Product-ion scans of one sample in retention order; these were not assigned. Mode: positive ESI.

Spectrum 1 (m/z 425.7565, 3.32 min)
102.064; 366
124.079; 274
133.085; 438
149.059; 496
163.073; 300
177.107; 340
180.963; 359
199.125; 999
215.057; 281
221.137; 920
228.857; 392
233.080; 366
243.151; 895
244.153; 320
254.154; 281
275.056; 405
279.091; 287
283.132; 405
283.168; 261
320.086; 281
361.100; 294
379.205; 294
384.764; 313
393.128; 261
393.219; 281
406.257; 313
408.853; 340
411.137; 268
415.763; 281
417.242; 888
422.895; 320
423.190; 503
423.333; 307
424.205; 633
424.245; 379

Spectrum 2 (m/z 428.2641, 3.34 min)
102.065; 241
124.084; 262
133.084; 562
134.087; 191
135.091; 229
146.090; 225
155.100; 241
163.042; 179
163.114; 196
177.110; 595
180.115; 196
195.154; 266
197.080; 208
219.133; 191
221.096; 208
221.138; 579
235.013; 200
239.168; 183
243.151; 425
245.188; 191
283.168; 225
309.115; 175
309.202; 187
311.811; 175
331.207; 212
335.235; 191
339.172; 179
341.169; 183
375.158; 204
384.233; 216
402.136; 187
406.241; 208
418.677; 229
426.199; 175
426.253; 346
428.263; 999

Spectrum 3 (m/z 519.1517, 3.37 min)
102.049; 229
113.906; 253
114.098; 259
129.099; 289
154.121; 241
167.054; 277
174.024; 253
181.043; 241
201.084; 229
222.133; 253
229.116; 319
235.098; 337
255.052; 241
255.093; 307
267.156; 307
294.092; 259
306.113; 307
307.106; 265
321.230; 319
325.093; 253
335.098; 289
341.173; 235
347.146; 247
349.189; 223
364.964; 241
373.140; 397
377.154; 223
400.147; 235
408.132; 241
464.240; 259
483.671; 271
486.234; 247
517.244; 229
519.147; 999

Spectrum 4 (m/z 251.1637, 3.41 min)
108.088; 407
120.088; 395
131.001; 476
138.129; 674
139.038; 604
156.142; 500
188.995; 395
189.091; 523
203.079; 534
203.158; 360
211.037; 279
212.102; 453
232.084; 523
233.113; 511
233.158; 464
236.140; 500
238.159; 314
249.087; 441
249.151; 999

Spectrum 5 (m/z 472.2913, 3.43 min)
120.082; 286
133.087; 999
139.113; 280
141.184; 292
155.095; 341
162.067; 311
173.083; 317
175.094; 292
177.114; 603
183.070; 311
185.889; 280
192.149; 305
199.123; 299
216.132; 305
221.143; 700
243.153; 615
269.134; 360
273.023; 280
276.067; 292
282.198; 323
287.167; 280
332.273; 317
353.127; 317
353.208; 384
383.180; 347
388.112; 366
397.258; 274
397.889; 274
433.266; 286
438.131; 396
441.259; 280
450.244; 353
451.258; 280
470.314; 305
470.776; 402
472.288; 767

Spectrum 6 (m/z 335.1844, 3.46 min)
96.896; 231
105.076; 179
123.017; 225
123.044; 196
131.005; 260
166.086; 323
167.069; 537
199.119; 167
208.064; 144
221.052; 208
221.108; 283
225.091; 231
238.233; 191
245.002; 237
258.964; 231
269.986; 191
273.030; 254
275.153; 289
277.109; 294
280.165; 214
281.106; 271
289.039; 243
290.960; 283
291.028; 237
296.195; 243
299.165; 162
300.164; 271
301.106; 219
301.175; 191
309.160; 110
315.763; 225
317.201; 144
318.166; 283
318.876; 237
333.166; 277
335.183; 999

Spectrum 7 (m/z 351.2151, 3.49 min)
95.085; 86
131.156; 58
135.156; 41
145.020; 71
158.030; 99
160.132; 120
181.054; 69
189.097; 62
191.119; 62
210.886; 69
215.037; 75
217.034; 95
218.168; 82
221.908; 41
235.097; 189
236.094; 69
257.161; 79
259.990; 58
273.046; 49
277.104; 144
289.105; 238
290.103; 86
291.192; 69
293.049; 69
293.137; 79
293.710; 71
303.078; 47
315.120; 54
315.152; 80
333.215; 67
335.204; 60
336.185; 65
337.156; 82
349.162; 49
349.193; 62
351.214; 999

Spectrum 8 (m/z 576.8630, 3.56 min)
102.067; 780
129.094; 572
134.085; 633
166.086; 609
189.132; 609
199.094; 548
219.080; 548
240.110; 694
241.209; 804
249.143; 524
331.120; 755
337.046; 597
351.207; 877
405.122; 670
415.137; 597
443.747; 524
469.283; 621
485.129; 792
485.164; 609
527.331; 755
544.511; 609
545.626; 633
546.837; 999
547.343; 962
559.360; 560
561.169; 548
568.827; 633
571.348; 645
572.374; 548
573.017; 792
574.519; 706
574.733; 694
575.146; 670
575.302; 621

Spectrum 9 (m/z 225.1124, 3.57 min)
78.873; 490
93.068; 451
109.065; 375
127.076; 480
135.126; 346
141.954; 355
143.087; 461
149.134; 509
150.106; 538
153.090; 154
159.115; 279
165.084; 461
165.130; 394
170.994; 394
179.069; 423
207.034; 221
207.140; 394
209.147; 365
214.817; 221
223.086; 250
225.111; 999

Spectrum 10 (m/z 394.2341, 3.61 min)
108.059; 530
113.073; 711
121.060; 757
133.092; 878
155.102; 939
166.088; 999
171.106; 666
178.114; 772
186.992; 545
199.122; 727
199.150; 545
201.152; 590
209.112; 621
210.118; 575
221.137; 832
223.098; 605
230.090; 787
285.110; 575
298.174; 711
306.134; 681
307.189; 757
311.137; 681
313.211; 727
317.112; 560
321.111; 651
325.200; 711
337.206; 651
344.156; 605
347.921; 727
376.188; 560
377.263; 636
378.271; 666
391.199; 681
392.373; 605

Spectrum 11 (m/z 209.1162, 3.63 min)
93.928; 554
105.031; 445
107.080; 380
109.063; 630
109.096; 358
112.005; 565
115.086; 521
117.067; 543
121.101; 510
124.083; 315
125.975; 391
133.098; 315
135.078; 434
137.093; 413
146.033; 500
147.049; 423
149.059; 510
150.128; 195
153.090; 608
173.043; 510
175.147; 565
191.147; 999
207.066; 489
209.116; 912

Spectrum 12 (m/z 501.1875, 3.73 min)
140.143; 167
141.078; 218
163.073; 133
176.879; 153
187.112; 143
188.779; 188
194.069; 123
200.061; 150
245.132; 153
269.130; 160
272.097; 147
274.172; 150
289.110; 188
289.179; 140
293.096; 133
301.147; 123
312.128; 136
327.056; 133
337.075; 147
361.138; 150
363.099; 147
371.026; 160
371.114; 136
373.076; 143
395.241; 133
409.118; 174
418.062; 140
431.264; 123
441.148; 999
442.202; 143
445.280; 153
445.548; 147
455.130; 126
474.922; 153
499.204; 150
499.244; 136

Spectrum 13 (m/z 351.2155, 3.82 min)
96.105; 40
101.060; 33
117.018; 53
129.067; 42
133.064; 62
154.164; 35
162.106; 36
182.051; 46
183.137; 55
197.114; 53
203.042; 45
207.109; 42
211.066; 47
218.194; 40
241.015; 34
252.149; 51
262.147; 40
273.086; 58
282.188; 40
297.158; 46
305.157; 44
305.216; 36
307.183; 39
315.205; 38
324.047; 42
331.215; 51
333.232; 45
335.182; 37
336.024; 53
343.117; 38
343.876; 33
348.353; 40
348.940; 49
349.165; 123
349.202; 212
351.214; 999

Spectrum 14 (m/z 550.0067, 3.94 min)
131.003; 294
133.082; 294
177.112; 441
179.075; 251
189.086; 276
195.062; 343
199.122; 288
213.051; 264
221.139; 405
222.142; 276
243.154; 362
265.165; 999
279.839; 349
286.173; 257
287.178; 282
295.144; 337
306.110; 288
309.177; 294
337.061; 257
340.978; 337
341.173; 362
351.177; 257
353.101; 251
367.054; 270
371.107; 264
416.282; 276
441.127; 325
473.128; 355
509.183; 264
514.270; 257
517.276; 331
532.357; 270
536.046; 374
536.327; 300
537.618; 398
547.092; 276

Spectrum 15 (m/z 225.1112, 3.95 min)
119.059; 500
123.077; 602
124.985; 576
138.143; 307
149.098; 448
154.980; 538
156.127; 448
180.096; 627
180.147; 410
191.094; 551
197.086; 538
205.043; 512
205.132; 704
207.134; 999
223.131; 794

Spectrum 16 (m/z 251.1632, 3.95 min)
85.930; 112
86.081; 107
87.070; 150
104.010; 150
127.088; 112
147.987; 115
157.845; 107
192.981; 101
193.941; 88
196.081; 123
204.078; 44
205.160; 115
212.163; 164
213.144; 120
220.780; 96
232.078; 120
233.146; 107
249.146; 178
251.160; 999

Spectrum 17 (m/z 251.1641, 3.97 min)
132.958; 125
134.119; 108
191.103; 250
209.044; 158
218.200; 221
222.089; 200
230.090; 179
231.136; 187
232.069; 179
235.202; 196
237.135; 137
249.148; 608
251.161; 999

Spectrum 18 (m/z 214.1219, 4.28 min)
107.083; 775
121.037; 653
154.124; 612
155.074; 734
172.834; 877
175.031; 755
180.925; 999
195.138; 999
197.158; 857
208.064; 898

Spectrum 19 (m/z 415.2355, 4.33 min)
93.070; 51
107.083; 70
125.092; 110
131.085; 68
152.048; 53
155.104; 58
171.110; 70
175.094; 52
181.048; 56
226.108; 53
227.141; 77
228.126; 85
233.073; 61
250.149; 62
263.087; 103
271.132; 62
285.132; 66
295.226; 51
321.204; 53
323.108; 54
339.161; 58
340.052; 58
341.169; 54
341.209; 58
356.335; 66
357.121; 58
375.228; 53
377.293; 52
387.137; 67
394.111; 63
397.222; 90
398.220; 57
399.224; 56
401.162; 72
412.300; 54
415.232; 999

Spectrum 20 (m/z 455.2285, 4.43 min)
100.992; 90
124.081; 88
129.079; 71
130.046; 73
133.084; 175
149.059; 65
155.024; 107
159.080; 63
174.071; 76
177.107; 133
188.105; 71
203.074; 59
211.089; 71
217.140; 85
221.142; 85
231.075; 58
236.088; 76
237.187; 85
243.127; 76
247.137; 70
295.178; 61
347.176; 63
353.213; 71
353.722; 87
367.092; 97
368.130; 66
369.104; 61
372.235; 66
381.215; 68
392.197; 63
395.194; 68
418.258; 85
437.227; 59
452.264; 70
453.353; 78
455.225; 999

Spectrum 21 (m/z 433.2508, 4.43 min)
89.113; 237
97.112; 230
124.077; 282
126.098; 230
157.068; 333
161.064; 263
209.078; 269
227.125; 640
227.168; 301
237.162; 218
245.136; 826
251.164; 224
269.072; 192
271.070; 205
273.181; 269
275.158; 256
279.164; 224
296.352; 320
305.122; 205
310.008; 199
325.111; 166
335.145; 250
336.214; 205
354.714; 179
377.243; 154
381.204; 327
385.224; 263
387.207; 269
397.212; 903
415.121; 173
415.227; 999
416.243; 423
417.228; 275
419.373; 192
430.338; 250
431.218; 327

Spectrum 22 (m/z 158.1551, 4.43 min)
102.089; 111
112.026; 45
118.043; 117
146.090; 129
158.155; 999

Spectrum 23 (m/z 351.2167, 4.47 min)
123.040; 92
145.108; 107
159.045; 115
185.082; 95
185.223; 64
187.867; 98
188.851; 66
212.012; 107
213.095; 159
213.167; 35
236.850; 40
236.954; 75
236.994; 43
252.254; 46
269.160; 78
275.248; 92
281.139; 78
281.173; 150
285.084; 118
293.206; 159
298.285; 78
301.213; 115
302.067; 162
308.189; 78
313.078; 124
313.995; 153
317.215; 101
322.658; 64
333.225; 107
349.163; 90
349.199; 266
351.213; 999

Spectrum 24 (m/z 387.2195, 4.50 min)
177.059; 223
183.097; 369
191.086; 277
197.088; 446
197.214; 269
205.077; 277
208.908; 369
211.057; 284
213.115; 261
222.065; 353
227.123; 338
236.085; 438
237.092; 292
262.067; 307
263.018; 330
266.226; 254
276.788; 315
278.154; 484
287.090; 315
306.089; 484
311.193; 300
318.152; 415
319.114; 415
326.199; 254
327.214; 323
341.191; 415
347.150; 284
351.118; 284
351.245; 277
353.232; 323
370.226; 261
377.162; 461
385.213; 277
385.248; 254
385.287; 292
387.220; 999

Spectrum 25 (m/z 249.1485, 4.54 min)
135.000; 264
143.106; 172
169.017; 293
171.005; 310
175.089; 258
186.879; 29
188.066; 270
205.051; 218
207.086; 161
215.138; 207
233.079; 190
247.126; 413
249.146; 999

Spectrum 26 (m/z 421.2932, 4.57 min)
125.988; 437
138.138; 285
141.092; 369
141.149; 84
142.046; 420
161.102; 185
173.075; 353
188.181; 235
202.056; 336
217.119; 369
220.957; 260
221.108; 269
223.095; 369
265.094; 378
279.719; 42
286.176; 294
290.909; 143
298.937; 235
305.184; 126
319.114; 395
320.188; 210
331.127; 143
333.202; 243
351.240; 285
369.199; 201
377.243; 285
388.728; 311
405.214; 311
406.244; 252
416.883; 126
419.165; 260
419.234; 672
419.278; 361
419.393; 243
421.293; 999

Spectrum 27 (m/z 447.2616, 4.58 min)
97.063; 441
130.080; 627
171.101; 511
183.121; 790
197.222; 418
209.046; 418
222.065; 511
223.854; 685
225.070; 430
227.141; 627
232.126; 325
241.148; 476
245.135; 441
246.146; 546
253.139; 372
259.152; 511
262.076; 395
273.102; 593
289.123; 511
321.168; 534
329.207; 349
341.316; 441
351.214; 476
363.213; 418
372.188; 569
400.198; 546
409.246; 395
411.235; 546
428.185; 558
429.240; 999
430.259; 546
442.197; 337
445.213; 790
445.241; 453
445.274; 569
447.268; 953

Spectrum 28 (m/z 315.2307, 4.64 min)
110.105; 462
141.125; 740
149.130; 647
191.075; 832
207.034; 999
213.077; 925
215.171; 666
221.120; 887
233.192; 629
239.039; 296
251.808; 111
256.096; 500
256.982; 481
270.189; 277
273.013; 684
278.247; 832
278.854; 370
279.204; 832
280.139; 962
282.077; 536
295.242; 610
296.273; 740
299.134; 647
299.182; 647
303.209; 166
309.699; 999
313.166; 869
313.201; 740
313.229; 814

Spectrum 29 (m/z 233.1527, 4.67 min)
128.945; 356
135.080; 339
147.015; 271
157.982; 322
158.112; 296
171.135; 390
184.027; 390
191.124; 381
192.064; 381
209.136; 372
211.060; 254
212.154; 271
221.064; 449
231.114; 271
233.150; 999

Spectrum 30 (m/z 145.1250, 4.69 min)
86.100; 154
97.088; 271
98.101; 230
100.096; 323
103.073; 225
103.953; 164
105.957; 236
111.106; 574
116.102; 87
117.091; 154
118.064; 251
120.111; 266
121.969; 246
122.019; 159
129.113; 999
131.963; 225
132.062; 246
133.953; 230

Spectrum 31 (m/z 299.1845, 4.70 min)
103.117; 105
125.130; 111
133.091; 92
145.103; 102
149.057; 98
152.883; 120
165.012; 64
165.125; 79
169.123; 115
174.123; 90
190.127; 38
192.105; 79
208.112; 102
209.971; 49
219.085; 51
240.229; 248
241.141; 75
241.248; 109
253.069; 79
254.248; 79
255.163; 77
257.239; 87
257.994; 115
258.256; 85
260.956; 87
265.213; 94
266.148; 100
269.127; 87
281.165; 81
281.242; 90
282.281; 109
284.187; 100
285.147; 81
297.130; 66
297.235; 83
299.183; 999

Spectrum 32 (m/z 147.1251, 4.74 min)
90.080; 306
99.097; 367
102.087; 374
105.021; 313
105.052; 68
105.955; 285
108.020; 387
111.107; 462
116.120; 258
129.114; 999
130.005; 285
130.114; 313
131.957; 503
132.067; 394
133.960; 238
138.125; 333
144.993; 347
145.087; 150

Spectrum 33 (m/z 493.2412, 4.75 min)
174.100; 309
177.112; 357
196.117; 315
216.115; 230
245.126; 242
250.105; 248
250.150; 224
261.188; 297
281.022; 212
292.320; 260
296.164; 230
307.204; 224
309.080; 291
309.374; 339
313.127; 254
314.937; 260
328.125; 357
347.206; 248
349.200; 230
350.201; 218
365.230; 242
390.134; 272
399.168; 236
410.230; 279
415.142; 248
434.132; 266
436.333; 303
448.164; 272
454.341; 321
468.254; 430
490.294; 218
491.211; 272
491.248; 224
491.299; 224
491.334; 406
493.240; 999

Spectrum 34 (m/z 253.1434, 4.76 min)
113.099; 446
120.991; 521
121.008; 159
135.131; 223
140.115; 478
166.075; 457
183.100; 266
191.144; 510
195.090; 521
209.100; 372
213.106; 234
217.143; 531
223.015; 138
234.129; 585
241.012; 85
251.126; 999
251.162; 531

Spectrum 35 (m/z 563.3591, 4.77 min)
102.073; 347
106.974; 305
145.027; 305
155.104; 340
177.059; 368
177.113; 347
197.075; 278
199.133; 326
210.116; 347
212.125; 270
254.242; 305
274.116; 278
279.164; 284
288.065; 278
313.205; 298
324.684; 284
335.160; 312
361.206; 278
380.249; 291
381.142; 319
383.208; 381
387.201; 597
438.243; 291
441.290; 381
447.242; 347
463.091; 291
491.321; 278
514.676; 333
526.354; 278
527.277; 298
536.816; 402
538.297; 340
546.329; 312
560.322; 389
561.334; 999
563.353; 916

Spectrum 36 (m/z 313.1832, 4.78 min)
95.085; 666
107.048; 783
109.046; 666
125.025; 866
125.101; 566
149.088; 733
160.083; 550
183.175; 550
189.121; 633
195.110; 450
196.059; 616
196.109; 500
196.134; 666
196.170; 333
205.151; 616
209.067; 633
221.034; 866
223.065; 800
230.087; 833
254.030; 183
258.144; 533
268.152; 899
271.131; 650
272.767; 700
278.223; 800
280.262; 766
281.179; 183
293.086; 999
297.169; 766
298.158; 533
311.155; 483
311.191; 516

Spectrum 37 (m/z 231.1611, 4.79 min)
105.023; 275
125.068; 53
137.128; 313
144.134; 374
167.105; 404
171.101; 275
177.122; 229
185.147; 290
193.152; 244
202.135; 397
205.012; 198
211.074; 259
213.149; 999
229.119; 236
229.164; 320
229.209; 397

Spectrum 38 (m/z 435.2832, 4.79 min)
131.001; 243
142.087; 385
143.090; 209
167.105; 297
172.884; 277
195.062; 317
199.094; 230
223.131; 297
234.059; 223
244.046; 196
245.073; 297
261.143; 243
265.100; 243
291.276; 344
305.087; 203
310.095; 209
320.082; 223
335.254; 236
349.226; 257
362.220; 432
374.195; 236
385.259; 189
387.242; 230
397.238; 196
401.254; 216
406.983; 250
413.286; 358
419.276; 196
421.263; 216
424.098; 459
432.238; 297
432.300; 283
432.724; 203
433.252; 999
433.299; 243
433.325; 196

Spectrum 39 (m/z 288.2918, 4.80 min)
105.070; 35
106.087; 49
111.078; 37
122.002; 32
126.060; 34
130.999; 79
137.128; 43
140.122; 37
140.882; 35
153.125; 36
159.097; 31
159.982; 42
161.059; 41
175.795; 46
192.069; 44
199.072; 40
203.817; 38
213.033; 51
227.072; 51
227.108; 36
229.170; 36
235.171; 33
241.234; 32
245.185; 36
247.146; 37
249.134; 35
254.250; 35
258.071; 45
258.141; 46
273.189; 118
273.253; 48
288.289; 999

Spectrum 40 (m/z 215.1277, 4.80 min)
123.044; 671
133.098; 403
165.023; 552
170.093; 999
178.051; 656
195.071; 820
201.014; 507
213.135; 597

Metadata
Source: Homo sapiens
Mass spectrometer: maXis
Preparation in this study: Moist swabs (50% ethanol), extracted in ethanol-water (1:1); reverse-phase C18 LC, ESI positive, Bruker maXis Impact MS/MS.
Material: skin swab
Extract: ethanol-water (1:1)
Method: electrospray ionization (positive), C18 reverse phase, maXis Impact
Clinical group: healthy
Dataset: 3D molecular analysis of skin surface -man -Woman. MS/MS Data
